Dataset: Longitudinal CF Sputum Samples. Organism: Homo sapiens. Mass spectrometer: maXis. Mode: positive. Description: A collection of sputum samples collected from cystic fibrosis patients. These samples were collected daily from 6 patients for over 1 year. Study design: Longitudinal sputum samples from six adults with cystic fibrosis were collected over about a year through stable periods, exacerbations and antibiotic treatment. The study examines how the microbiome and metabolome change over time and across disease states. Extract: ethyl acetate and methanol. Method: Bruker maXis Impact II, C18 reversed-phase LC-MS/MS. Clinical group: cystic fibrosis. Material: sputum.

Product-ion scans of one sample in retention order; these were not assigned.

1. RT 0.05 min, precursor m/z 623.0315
10 to 30%: 558.0278 | 30 to 70%: 540.0073 | over 70%: 623.0303

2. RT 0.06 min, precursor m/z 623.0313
10 to 30%: 349.9686 | 30 to 70%: 540.0071,477.9906 | over 70%: 623.0363

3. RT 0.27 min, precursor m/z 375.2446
up to 10%: 159.1159,98.0943,127.0724,300.2025,135.0000 | 10 to 30%: 116.0681,198.0792 | 30 to 70%: 116.1046,83.0498 | over 70%: 158.1123

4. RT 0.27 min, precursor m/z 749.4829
up to 10%: 593.3988,574.3890,434.2917,83.0492 | 10 to 30%: 573.3849,116.1052 | 30 to 70%: 592.3973,158.1124 | over 70%: 591.3946,749.4825

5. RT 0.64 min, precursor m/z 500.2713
10 to 30%: 188.0712,222.1253,351.1657,84.0850,129.0669,110.0759 | 30 to 70%: 240.1338,369.1760,500.2733 | over 70%: 129.1045

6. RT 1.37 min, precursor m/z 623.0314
10 to 30%: 558.0132,541.0120,475.9805,245.9397,329.9633,102.0381,135.0330 | 30 to 70%: 477.9837 | over 70%: 623.0266,540.0079

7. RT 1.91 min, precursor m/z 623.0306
10 to 30%: 558.0251,477.9854,476.0023,610.0452,428.4403,495.9946,371.9659,227.9608 | over 70%: 540.0081,623.0320

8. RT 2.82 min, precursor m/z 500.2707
10 to 30%: 351.1641,244.0922,230.1122,145.0987,225.1262,187.1094 | 30 to 70%: 240.1326,243.1353 | over 70%: 500.2693,369.1769

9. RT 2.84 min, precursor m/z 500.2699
10 to 30%: 286.1374,243.1306,197.1281,86.1038,195.1105,120.0846 | 30 to 70%: 240.1334,369.1737,500.2656 | over 70%: 129.1053

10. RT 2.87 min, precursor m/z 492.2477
10 to 30%: 343.2022,251.1036,202.1238,129.0684,243.1316,263.1416,169.0996,201.1270,233.1454 | over 70%: 230.1143

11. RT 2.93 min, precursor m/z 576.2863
up to 10%: 245.1274,231.1025,285.1640 | 10 to 30%: 321.1706,320.1699,216.1334,345.1403,246.1443 | 30 to 70%: 348.1675 | over 70%: 576.2884

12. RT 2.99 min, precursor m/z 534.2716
10 to 30%: 155.0813,129.1054,240.1334,294.1773,169.1008,301.1111,325.1815 | 30 to 70%: 534.2639 | over 70%: 203.1022,231.0951

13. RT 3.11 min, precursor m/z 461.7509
10 to 30%: 243.1326,454.2395,187.1117 | 30 to 70%: 201.1227,136.0768,263.1421,356.1434,231.1117 | over 70%: 461.7499,215.1393

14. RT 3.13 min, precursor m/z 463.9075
10 to 30%: 120.0833,227.1051 | 30 to 70%: 201.1237,461.7545,182.0813,136.0782,129.1032,357.2148 | over 70%: 110.0737,215.1397

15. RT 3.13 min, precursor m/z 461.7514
30 to 70%: 461.7518,459.3091,129.1028,357.2144,438.7432,314.6754 | over 70%: 215.1384,201.1222,182.0803,136.0759

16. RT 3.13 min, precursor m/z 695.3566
10 to 30%: 692.3289,515.2197,141.1082,215.1401,244.1202,497.2349,573.8112,383.2232 | over 70%: 481.2096,695.3500

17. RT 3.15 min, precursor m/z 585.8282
10 to 30%: 440.2507,229.1207,244.1294,440.7545,344.1776,247.1458,548.2895,420.2220 | 30 to 70%: 129.1037 | over 70%: 585.8242

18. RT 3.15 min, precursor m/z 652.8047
up to 10%: 276.1566,651.2908,506.2329,530.7614,440.2529 | 10 to 30%: 129.1026,226.1170,244.1251,245.1295 | over 70%: 652.8055

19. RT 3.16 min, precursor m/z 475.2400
10 to 30%: 340.1516,344.1473,227.0656,215.1397,358.1615 | 30 to 70%: 201.1227,217.0828,229.1171,197.1291 | over 70%: 245.0768

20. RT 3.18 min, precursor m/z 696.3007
10 to 30%: 367.1766 | 30 to 70%: 169.0986,300.1367,384.1852,215.1369,252.1350,482.2044,216.0954,313.1196 | over 70%: 481.2091

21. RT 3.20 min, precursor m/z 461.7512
30 to 70%: 314.6742,165.0555,136.0770,357.2162,182.0826,438.7503,404.2372,215.1376 | over 70%: 461.7514,201.1238

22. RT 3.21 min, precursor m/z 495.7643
30 to 70%: 410.7101,438.7529,120.0846,493.1994,229.1554,295.1609,268.1458,226.1191,331.1685 | over 70%: 136.0779

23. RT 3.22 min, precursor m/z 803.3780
30 to 70%: 415.2529,686.2938,573.2120,555.2072,669.2917,559.3105,650.2811,424.2130 | over 70%: 668.2876,803.3782

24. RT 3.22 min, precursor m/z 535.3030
10 to 30%: 171.1137,292.1696,243.1342,231.0956,247.1428,157.1015,173.1287,274.1523 | 30 to 70%: 535.3063 | over 70%: 129.1043

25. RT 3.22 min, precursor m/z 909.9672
30 to 70%: 670.3035,413.1651,671.2990,909.9651,215.1371,694.8965,694.3812,316.1830,695.3741 | over 70%: 431.1747

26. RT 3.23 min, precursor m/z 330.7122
10 to 30%: 268.1763,119.0587,120.0802,137.0794,84.0854,216.1390,229.1189,140.0837,112.0859 | over 70%: 136.0783

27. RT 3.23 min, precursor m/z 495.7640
30 to 70%: 411.2120,166.0870,143.1215,264.1366,110.0726 | over 70%: 331.1631,136.0793,129.1060,263.1397,465.2055

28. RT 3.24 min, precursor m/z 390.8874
10 to 30%: 84.0847,338.1467,120.0835,247.1418 | 30 to 70%: 124.0902,120.0675,136.0780,281.1243,209.1044 | over 70%: 129.1035

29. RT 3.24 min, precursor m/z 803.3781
10 to 30%: 559.3062,785.3706 | 30 to 70%: 415.2504,686.2947,669.2868,555.1998,424.2126,472.2822 | over 70%: 668.2855,803.3759

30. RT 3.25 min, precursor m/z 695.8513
10 to 30%: 684.3665,497.2408,674.3344,514.2572,574.8102,215.1427 | 30 to 70%: 357.1777,244.0927,674.8472 | over 70%: 695.8489
